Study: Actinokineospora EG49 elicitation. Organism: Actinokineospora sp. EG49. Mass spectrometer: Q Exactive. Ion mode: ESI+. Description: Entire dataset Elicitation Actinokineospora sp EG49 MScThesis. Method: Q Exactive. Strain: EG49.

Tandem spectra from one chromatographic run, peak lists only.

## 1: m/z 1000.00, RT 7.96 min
#m/z (Th)|INTENSITY
53.0027|17
55.0547|30
57.0704|100
70.0654|12
86.0965|4
89.0599|31
91.0544|47
101.0963|9
105.0700|5
107.0704|13
117.0574|10
118.0653|42

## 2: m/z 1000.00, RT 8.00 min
#m/z (Th)|INTENSITY
53.0027|15
55.0547|29
57.0703|100
70.0654|16
86.0965|6
89.0598|21
91.0544|66
98.0601|5
101.0962|5
105.0700|11
107.0704|8
117.0574|14
118.0653|62
120.0808|5

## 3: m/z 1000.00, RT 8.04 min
#m/z (Th)|INTENSITY
53.0026|15
55.0547|28
57.0703|100
70.0654|21
86.0965|9
89.0598|16
91.0544|77
98.0601|6
98.9842|4
105.0700|17
107.0703|4
117.0574|20
118.0652|79
119.0685|5
120.0808|6
130.0652|5
211.1442|5
321.0759|5
339.0865|12

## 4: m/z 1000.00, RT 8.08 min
#m/z (Th)|INTENSITY
53.0027|16
55.0547|30
57.0703|100
70.0654|17
86.0965|7
89.0598|18
91.0544|53
98.0602|5
105.0700|13
107.0704|6
117.0574|10
118.0653|48
321.0761|5
339.0868|11

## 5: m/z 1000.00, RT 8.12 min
#m/z (Th)|INTENSITY
53.0027|16
55.0547|29
57.0703|100
70.0654|16
86.0965|7
89.0598|22
91.0544|38
98.0601|5
101.0962|5
105.0700|11
107.0704|7
117.0574|9
118.0652|38
297.0758|4
321.0759|6
339.0865|13

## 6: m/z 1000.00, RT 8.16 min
#m/z (Th)|INTENSITY
53.0026|15
55.0546|29
57.0703|100
70.0653|12
86.0965|5
89.0598|29
91.0543|17
101.0961|8
105.0699|5
107.0703|11
118.0652|18
339.0863|8

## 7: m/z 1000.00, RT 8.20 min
#m/z (Th)|INTENSITY
53.0026|16
55.0547|28
57.0703|100
70.0654|21
86.0965|9
89.0598|14
91.0543|24
98.0601|5
98.9842|5
105.0700|6
107.0703|4
117.0573|5
118.0652|21
120.0808|7
321.0758|7
339.0865|14

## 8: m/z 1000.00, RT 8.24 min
#m/z (Th)|INTENSITY
53.0026|16
55.0546|28
57.0702|97
70.0653|45
72.0809|4
86.0964|23
89.0597|17
91.0543|96
92.0575|5
98.0600|11
98.9841|5
105.0699|27
107.0702|5
114.0913|4
117.0573|22
118.0651|100
119.0684|6
120.0807|13
154.0735|5
211.1438|8
321.0755|4
339.0861|8

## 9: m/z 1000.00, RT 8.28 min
#m/z (Th)|INTENSITY
53.0027|16
55.0547|28
57.0703|100
70.0654|31
86.0966|11
89.0598|14
91.0544|25
98.0602|8
98.9843|6
105.0700|5
113.9639|4
117.0574|5
118.0652|22
120.0809|18
130.0652|6
154.0738|5
211.1444|5
339.0866|5

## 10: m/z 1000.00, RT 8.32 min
#m/z (Th)|INTENSITY
53.0026|16
55.0546|29
57.0703|100
70.0653|20
86.0965|8
89.0597|18
91.0543|13
98.0601|5
107.0703|4
118.0651|11
120.0808|14
130.0650|4

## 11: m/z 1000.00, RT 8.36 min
#m/z (Th)|INTENSITY
53.0026|16
55.0546|27
57.0703|100
70.0653|27
86.0964|9
89.0597|17
91.0542|15
98.0600|7
118.0651|14
120.0807|14
130.0650|4
211.1439|5

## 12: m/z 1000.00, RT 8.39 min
#m/z (Th)|INTENSITY
53.0026|18
55.0546|27
57.0703|100
70.0653|22
86.0964|9
89.0597|18
91.0542|13
98.0600|8
98.9842|5
107.0703|4
118.0651|9
120.0808|11

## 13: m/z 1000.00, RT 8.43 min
#m/z (Th)|INTENSITY
53.0026|16
55.0546|29
57.0703|100
70.0653|17
85.0284|5
86.0964|6
89.0597|21
91.0542|9
98.0600|5
107.0702|4
118.0651|6
120.0808|6

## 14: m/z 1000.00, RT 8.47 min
#m/z (Th)|INTENSITY
53.0026|18
55.0546|29
57.0702|100
70.0653|27
71.0493|5
85.0284|13
86.0964|11
89.0597|22
91.0542|14
98.0600|8
98.9841|5
118.0650|13
120.0807|9
129.0544|5
130.0649|4
211.1438|5
321.0754|8
345.0753|5

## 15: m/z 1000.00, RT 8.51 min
#m/z (Th)|INTENSITY
53.0026|17
55.0546|29
57.0702|100
70.0653|25
71.0493|9
85.0284|20
86.0964|10
89.0597|21
91.0542|12
98.0600|8
98.9842|7
111.0440|5
118.0651|10
120.0807|7
129.0545|9
130.0650|5
211.1439|5
239.0910|5
293.1227|6
307.0961|8
321.0757|13
345.0755|9

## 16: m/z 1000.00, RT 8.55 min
#m/z (Th)|INTENSITY
53.0025|19
55.0546|29
57.0702|100
70.0652|26
71.0492|13
85.0284|32
86.0963|13
89.0596|17
91.0541|11
98.0599|8
98.9840|7
111.0439|6
118.0649|9
120.0806|6
129.0544|14
239.0909|7
293.0803|6
293.1223|8
305.0802|7
307.0959|14
321.0753|24
345.0751|12

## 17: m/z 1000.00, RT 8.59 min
#m/z (Th)|INTENSITY
53.0026|16
55.0546|28
57.0702|100
70.0653|18
71.0493|14
85.0284|27
86.0964|9
89.0597|20
91.0542|9
98.9841|6
111.0440|8
118.0650|8
120.0807|5
129.0545|14
239.0911|7
293.0804|7
293.1227|8
305.0804|5
307.0963|10
321.0756|29
322.0787|6
345.0755|12

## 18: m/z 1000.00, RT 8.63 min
#m/z (Th)|INTENSITY
53.0026|17
55.0547|29
57.0703|100
70.0654|29
71.0494|18
85.0285|33
86.0965|11
89.0598|18
91.0543|13
98.9842|6
111.0441|9
118.0652|8
120.0808|11
129.0546|15
239.0913|8
293.0809|12
293.1229|10
303.0652|7
307.0965|8
321.0759|38
322.0791|7
345.0758|15

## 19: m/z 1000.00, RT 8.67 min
#m/z (Th)|INTENSITY
53.0026|18
55.0546|27
57.0703|100
70.0653|28
71.0493|22
85.0285|40
86.0964|13
89.0597|13
91.0542|12
98.0600|8
98.9842|8
111.0440|10
118.0651|10
120.0807|8
129.0546|18
239.0912|9
293.0805|14
293.1229|11
303.0650|8
321.0757|45
322.0787|8
345.0755|17

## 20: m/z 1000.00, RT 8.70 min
#m/z (Th)|INTENSITY
53.0026|17
55.0547|30
57.0703|100
70.0653|27
71.0493|17
85.0285|30
86.0965|13
89.0597|16
91.0543|12
98.0600|8
98.9842|9
111.0441|10
118.0651|9
120.0808|7
129.0546|17
144.0807|7
239.0913|8
293.0807|11
293.1230|11
321.0758|35
322.0787|6
345.0758|14

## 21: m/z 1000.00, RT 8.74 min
#m/z (Th)|INTENSITY
53.0026|17
55.0546|26
57.0703|100
70.0653|24
71.0493|9
85.0284|19
86.0964|10
89.0597|14
91.0542|8
98.0600|7
98.9841|7
111.0440|6
118.0651|7
120.0807|6
129.0546|9
130.0650|6
144.0807|7
239.0911|5
293.0807|5
293.1230|7
321.0759|19
345.0758|8

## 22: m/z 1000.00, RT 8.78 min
#m/z (Th)|INTENSITY
53.0027|17
55.0547|29
57.0703|100
70.0654|23
71.0493|6
85.0285|12
86.0965|10
89.0598|19
91.0543|9
98.0601|6
98.9842|7
111.0441|5
118.0651|6
120.0808|5
129.0546|7
130.0652|5
144.0808|7
211.1441|5
293.1230|4
321.0759|12
345.0757|6

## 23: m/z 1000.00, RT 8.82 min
#m/z (Th)|INTENSITY
53.0026|17
55.0546|29
57.0702|100
70.0653|32
71.0492|4
85.0284|9
86.0964|16
87.0040|5
89.0597|13
91.0542|14
98.0600|9
98.9841|9
111.0440|4
113.9636|6
118.0650|10
120.0806|7
129.0544|5
130.0650|8
144.0806|9
211.1438|7
321.0754|7
345.0753|5

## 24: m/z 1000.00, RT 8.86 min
#m/z (Th)|INTENSITY
53.0026|18
55.0546|28
57.0703|100
70.0653|36
72.9373|5
84.0808|5
85.0284|4
86.0965|16
87.0041|7
89.0597|13
91.0542|13
98.0601|10
98.9842|9
113.9637|8
118.0651|8
120.0808|8
130.0650|10
144.0807|10
154.0735|4
211.1440|7

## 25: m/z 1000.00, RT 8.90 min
#m/z (Th)|INTENSITY
53.0026|18
55.0546|31
57.0702|100
70.0653|49
72.0808|4
72.9372|7
84.0807|5
86.0964|24
87.0040|8
89.0596|14
91.0542|21
98.0600|12
98.9841|10
113.9636|10
114.0913|4
117.0571|5
118.0650|16
120.0807|17
130.0650|10
144.0806|8
154.0734|6
211.1438|8

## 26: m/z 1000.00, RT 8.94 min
#m/z (Th)|INTENSITY
53.0026|19
55.0546|29
57.0702|100
70.0653|39
72.9372|6
77.9987|4
84.0807|5
86.0964|25
87.0040|8
89.0596|15
90.9476|4
91.0542|15
98.0600|13
98.9841|11
113.9636|10
114.0913|4
118.0650|12
120.0806|10
130.0649|11
144.0806|5
154.0735|4
211.1438|7

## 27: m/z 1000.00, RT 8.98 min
#m/z (Th)|INTENSITY
53.0026|19
55.0546|27
57.0703|100
70.0654|46
72.9372|7
84.0808|5
86.0965|35
87.0041|9
89.0597|12
91.0543|18
98.0601|14
98.9841|9
113.9637|11
114.0914|5
118.0652|14
120.0808|12
130.0651|16
154.0736|6
211.1441|8

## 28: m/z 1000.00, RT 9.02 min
#m/z (Th)|INTENSITY
53.0026|17
55.0546|29
57.0702|100
70.0653|28
72.9372|6
84.0807|4
86.0964|28
87.0040|6
89.0596|13
91.0542|11
98.0599|8
98.9841|9
113.9635|8
114.0912|4
118.0650|9
120.0806|6
130.0649|11
211.1437|5

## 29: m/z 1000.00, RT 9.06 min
#m/z (Th)|INTENSITY
53.0026|19
55.0546|29
57.0702|100
70.0653|32
72.9372|6
84.0807|4
86.0964|42
87.0040|6
89.0597|15
91.0542|11
98.0600|8
98.9841|8
113.9636|8
114.0913|6
118.0650|7
120.0806|5
130.0649|14
154.1590|5
211.1438|6

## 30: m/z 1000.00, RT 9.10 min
#m/z (Th)|INTENSITY
53.0026|19
55.0546|27
57.0703|100
70.0653|27
72.9372|5
84.0808|5
86.0965|42
87.0041|4
89.0597|16
91.0542|8
98.0600|7
98.9842|7
113.9637|7
114.0913|6
118.0651|7
120.0808|5
130.0651|14
154.1589|6
211.1438|5

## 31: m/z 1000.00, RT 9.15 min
#m/z (Th)|INTENSITY
53.0026|20
55.0546|28
57.0702|100
70.0653|38
72.9372|6
84.0807|5
86.0964|71
87.0040|7
89.0597|17
91.0542|15
98.0600|11
98.9841|10
113.9636|10
114.0913|11
118.0651|12
120.0807|10
130.0650|18
154.0735|5
154.1589|10
182.1538|4
211.1438|7
293.0803|4

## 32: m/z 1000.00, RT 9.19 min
#m/z (Th)|INTENSITY
53.0026|17
55.0546|25
57.0703|100
70.0653|33
72.9372|5
84.0807|5
86.0965|55
87.0040|6
89.0597|14
91.0542|10
98.0600|9
98.9841|9
113.9637|10
114.0913|7
118.0651|8
120.0807|7
130.0650|14
154.1589|8
211.1439|6
293.0806|6

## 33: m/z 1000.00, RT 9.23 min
#m/z (Th)|INTENSITY
53.0026|16
55.0546|28
57.0703|100
70.0653|33
72.9373|6
77.9988|4
84.0808|4
86.0965|48
87.0041|8
89.0597|11
91.0543|10
98.0600|9
98.9842|8
113.9637|10
114.0914|6
118.0651|8
120.0808|7
130.0651|14
154.1590|6
211.1439|6
293.0809|5

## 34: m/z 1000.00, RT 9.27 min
#m/z (Th)|INTENSITY
53.0026|18
55.0546|29
57.0703|100
70.0653|34
72.9372|6
77.9988|4
84.0808|7
85.0284|7
86.0965|36
87.0041|8
89.0597|16
91.0542|12
98.0600|11
98.9841|9
113.9637|11
114.0913|5
118.0651|8
120.0807|7
130.0650|13
211.1440|6
291.1013|8

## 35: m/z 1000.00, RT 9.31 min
#m/z (Th)|INTENSITY
53.0026|15
55.0546|25
57.0703|100
70.0653|29
72.9372|4
85.0284|8
86.0965|25
87.0041|7
89.0597|12
91.0543|9
98.0601|9
98.9842|7
113.9637|9
118.0651|6
120.0807|5
130.0651|10
211.1439|5
291.1015|14
301.0857|6

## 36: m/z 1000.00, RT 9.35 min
#m/z (Th)|INTENSITY
53.0026|18
55.0546|30
57.0703|100
70.0653|29
72.9372|5
84.0808|4
85.0284|13
86.0964|20
87.0041|4
89.0597|14
91.0542|10
98.0600|9
98.9841|9
113.9636|7
118.0650|8
120.0807|5
130.0650|6
211.1440|6
291.1014|23
292.1047|4
301.0857|10
315.1014|5

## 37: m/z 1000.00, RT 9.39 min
#m/z (Th)|INTENSITY
53.0026|18
55.0546|29
57.0703|100
70.0653|52
85.0284|23
86.0964|93
89.0597|15
91.0542|29
98.0600|18
98.9841|10
113.9636|9
114.0913|12
118.0651|23
120.0807|13
130.0650|9
154.0735|6
154.1589|12
211.1440|9
291.1013|38
292.1046|7
301.0855|17
315.1014|7

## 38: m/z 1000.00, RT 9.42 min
#m/z (Th)|INTENSITY
53.0026|18
55.0546|28
57.0703|100
70.0653|32
72.9373|5
85.0285|19
86.0965|23
87.0041|6
89.0597|14
91.0543|10
98.0601|9
98.9842|9
113.9637|9
118.0651|8
120.0807|7
130.0651|6
211.1440|6
291.1014|35
292.1047|6
301.0858|16
315.1014|6
435.1440|5

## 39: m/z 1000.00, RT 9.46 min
#m/z (Th)|INTENSITY
53.0026|18
55.0546|26
57.0703|100
70.0653|27
72.9373|5
85.0285|13
86.0965|24
87.0041|6
89.0597|14
91.0543|12
98.0601|8
98.9842|9
113.9637|9
118.0651|7
120.0808|7
130.0651|6
211.1440|6
291.1014|21
292.1047|4
301.0858|10
305.0807|6

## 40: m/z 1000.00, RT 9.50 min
#m/z (Th)|INTENSITY
53.0026|16
55.0546|26
57.0703|100
70.0653|22
85.0284|9
86.0964|17
87.0041|6
89.0597|12
91.0542|9
98.0600|5
98.9842|7
113.9637|6
118.0651|4
120.0807|5
211.1441|5
291.1013|9
301.0859|5
305.0806|9

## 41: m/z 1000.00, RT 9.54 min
#m/z (Th)|INTENSITY
53.0026|17
55.0546|29
57.0703|100
70.0653|33
71.0493|5
72.9372|5
84.0808|5
85.0285|13
86.0965|24
87.0040|6
89.0597|13
91.0542|11
98.0601|8
98.9842|11
113.9637|9
118.0651|7
120.0807|6
130.0650|5
211.1440|5
305.0808|16
351.0685|5
369.0794|7

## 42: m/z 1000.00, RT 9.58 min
#m/z (Th)|INTENSITY
53.0026|17
55.0546|32
57.0703|100
70.0653|38
71.0493|8
85.0285|21
86.0965|28
87.0041|8
89.0597|14
91.0543|13
98.0601|10
98.9842|14
113.9637|11
118.0650|9
120.0807|9
130.0651|8
211.1440|7
287.0702|7
305.0807|28
307.0963|9
351.0685|10
369.0790|11

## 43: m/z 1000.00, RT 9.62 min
#m/z (Th)|INTENSITY
53.0026|18
55.0546|26
57.0703|100
70.0653|39
71.0493|10
85.0285|32
86.0965|27
87.0041|11
89.0597|13
91.0543|14
98.0601|12
98.9842|14
111.0441|10
113.9636|12
118.0651|8
120.0807|9
211.1439|8
287.0702|10
305.0808|44
307.0964|18
351.0685|20
369.0792|16

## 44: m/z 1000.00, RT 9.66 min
#m/z (Th)|INTENSITY
53.0026|16
55.0546|29
57.0703|100
70.0653|35
71.0493|9
85.0285|38
86.0965|24
87.0041|10
89.0597|12
91.0542|12
98.0600|10
98.9842|11
111.0440|8
113.9637|11
118.0651|10
120.0807|11
287.0701|10
305.0808|41
307.0964|23
351.0686|19
369.0793|15
451.1388|8

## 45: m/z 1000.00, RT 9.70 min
#m/z (Th)|INTENSITY
53.0026|20
55.0546|33
57.0703|100
70.0653|35
71.0493|10
85.0285|38
86.0965|23
89.0597|17
91.0542|13
98.0600|10
98.9842|13
113.9637|9
118.0651|11
120.0808|13
129.0546|8
130.0651|10
305.0807|40
307.0963|26
309.0867|10
351.0686|12
369.0793|11
451.1389|8

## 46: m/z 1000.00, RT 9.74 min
#m/z (Th)|INTENSITY
53.0026|18
55.0546|29
57.0703|100
70.0653|38
71.0493|9
85.0284|36
86.0964|25
89.0597|13
91.0542|12
98.0600|11
98.9842|12
113.9637|11
120.0807|13
129.0545|8
130.0650|12
211.1439|8
305.0806|39
307.0963|31
309.0867|23
351.0684|9
369.0789|8
451.1385|8

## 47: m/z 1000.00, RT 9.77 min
#m/z (Th)|INTENSITY
53.0026|18
55.0546|28
57.0703|100
70.0653|38
71.0493|10
84.0808|9
85.0285|30
86.0964|25
87.0041|10
89.0597|11
91.0542|13
98.0601|10
98.9842|12
113.9637|12
118.0651|10
120.0808|16
130.0651|24
211.1439|8
305.0807|35
307.0964|26
309.0869|37
451.1388|10

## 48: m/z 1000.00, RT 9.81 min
#m/z (Th)|INTENSITY
53.0026|18
55.0546|30
57.0703|100
70.0653|39
84.0808|7
85.0285|22
86.0965|24
87.0041|7
89.0598|16
91.0543|11
98.0601|9
98.9842|10
113.9637|13
118.0651|9
120.0808|14
130.0652|36
211.1440|7
263.0814|7
305.0808|19
307.0964|17
309.0869|38
310.0902|7

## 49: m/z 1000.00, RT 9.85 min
#m/z (Th)|INTENSITY
53.0026|21
55.0546|30
57.0703|100
70.0653|42
72.9372|7
84.0808|8
85.0284|14
86.0965|32
87.0041|10
89.0597|14
91.0543|13
98.0601|11
98.9842|13
113.9637|14
118.0651|9
120.0808|18
130.0652|70
185.0709|9
211.1440|10
305.0806|14
307.0963|10
309.0869|37

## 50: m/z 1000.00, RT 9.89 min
#m/z (Th)|INTENSITY
53.0026|20
55.0546|27
57.0702|94
70.0653|38
72.9372|7
77.9988|6
84.0807|7
85.0283|8
86.0964|26
87.0040|12
89.0597|13
91.0542|11
98.0600|10
98.9841|11
113.9636|14
118.0650|10
120.0807|17
130.0651|100
131.0683|8
211.1437|7
305.0803|9
309.0867|23

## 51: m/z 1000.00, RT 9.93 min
#m/z (Th)|INTENSITY
53.0026|16
55.0546|26
57.0703|82
70.0653|31
72.9372|7
84.0808|6
86.0965|19
87.0041|9
89.0597|13
91.0543|10
98.0600|9
98.9842|10
113.9637|12
118.0650|7
120.0808|12
130.0652|100
131.0684|8
211.1438|5
309.0868|11
373.1659|8

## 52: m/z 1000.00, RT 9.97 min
#m/z (Th)|INTENSITY
53.0026|10
55.0546|14
57.0703|54
70.0653|23
72.9372|4
86.0964|14
87.0041|5
89.0597|7
91.0542|6
98.0600|5
98.9841|6
113.9637|7
118.0651|5
120.0808|7
130.0652|100
131.0683|7
211.1440|4
373.1660|7

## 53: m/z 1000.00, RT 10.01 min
#m/z (Th)|INTENSITY
53.0026|9
55.0546|12
57.0702|41
70.0653|18
86.0964|11
87.0040|6
89.0597|6
91.0542|5
98.0600|6
98.9842|6
113.9636|7
118.0650|4
120.0807|5
130.0651|100
131.0683|8
373.1658|11

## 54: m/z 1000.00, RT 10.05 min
#m/z (Th)|INTENSITY
53.0026|6
55.0547|11
57.0703|41
70.0654|15
86.0965|8
89.0598|5
91.0543|4
98.9842|5
113.9638|6
130.0653|100
131.0685|7
373.1664|11

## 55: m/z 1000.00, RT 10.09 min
#m/z (Th)|INTENSITY
53.0026|9
55.0547|14
57.0703|47
70.0654|20
85.0285|5
86.0965|12
87.0041|4
89.0598|6
91.0543|5
98.0601|5
98.9842|7
111.0441|4
113.9637|7
118.0652|5
130.0652|100
131.0685|7
211.1440|4
321.0758|6
373.1660|12

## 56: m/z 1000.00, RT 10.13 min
#m/z (Th)|INTENSITY
53.0026|13
55.0546|21
57.0703|78
70.0653|26
71.0493|6
85.0284|11
86.0965|14
87.0041|7
89.0597|10
91.0543|8
98.0601|8
98.9842|10
111.0441|6
113.9637|9
118.0650|6
129.0545|7
130.0652|100
131.0684|7
211.1440|5
321.0757|15
345.0758|7
373.1661|7

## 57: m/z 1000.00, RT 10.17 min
#m/z (Th)|INTENSITY
53.0026|21
55.0547|30
57.0703|100
70.0654|43
71.0493|14
85.0285|27
86.0965|25
87.0041|10
89.0598|15
91.0543|11
98.0601|12
98.9842|15
111.0441|13
113.9638|17
118.0652|9
129.0546|17
130.0652|88
211.1441|8
293.1231|10
321.0760|37
322.0791|9
345.0758|14

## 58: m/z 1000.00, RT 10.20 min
#m/z (Th)|INTENSITY
53.0026|20
55.0546|31
57.0703|100
70.0653|35
71.0493|17
85.0285|32
86.0964|21
87.0041|13
89.0597|16
91.0542|12
98.0601|10
98.9842|12
111.0441|12
113.9637|14
129.0546|20
130.0651|29
239.0911|10
293.0806|11
293.1227|10
321.0757|58
322.0790|10
345.0757|17

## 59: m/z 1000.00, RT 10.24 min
#m/z (Th)|INTENSITY
53.0026|20
55.0546|29
57.0703|100
70.0653|47
71.0493|26
85.0285|49
86.0964|27
87.0041|13
89.0597|15
91.0543|14
98.0600|15
98.9842|16
111.0440|17
113.9637|17
118.0651|12
129.0546|30
130.0651|19
293.0807|21
293.1229|15
321.0758|92
322.0789|15
345.0758|25

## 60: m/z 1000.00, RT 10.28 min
#m/z (Th)|INTENSITY
53.0026|16
55.0546|30
57.0702|100
70.0653|42
71.0493|26
85.0284|47
86.0964|20
87.0040|13
89.0597|14
91.0542|14
98.0600|13
98.9842|13
111.0440|15
113.9637|12
129.0545|22
130.0650|11
239.0911|13
293.0804|19
293.1228|12
321.0757|89
322.0789|16
345.0755|21

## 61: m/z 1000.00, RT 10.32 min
#m/z (Th)|INTENSITY
53.0026|20
55.0546|31
57.0703|99
70.0653|47
71.0493|32
85.0284|51
86.0964|26
87.0041|16
89.0597|16
91.0542|14
98.0600|16
98.9841|19
111.0440|17
113.9637|18
129.0545|34
211.1439|12
239.0912|15
293.0805|19
293.1227|18
321.0756|100
322.0790|16
345.0755|28

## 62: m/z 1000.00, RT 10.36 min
#m/z (Th)|INTENSITY
53.0026|19
55.0546|30
57.0703|100
59.0495|11
70.0653|51
71.0493|17
85.0285|35
86.0964|27
87.0041|18
89.0597|15
91.0542|16
98.0600|13
98.9842|18
111.0440|13
113.9637|18
118.0651|10
129.0546|19
239.0912|11
293.0806|11
321.0757|56
322.0789|11
345.0757|20

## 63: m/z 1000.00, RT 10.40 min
#m/z (Th)|INTENSITY
53.0026|20
55.0547|30
57.0703|100
59.0495|14
70.0654|54
71.0493|13
85.0285|32
86.0965|27
87.0041|14
89.0598|16
91.0543|17
98.0601|13
98.9843|19
111.0441|11
113.9638|21
118.0651|11
120.0808|11
129.0546|15
211.1440|9
293.0808|8
321.0760|34
345.0757|12
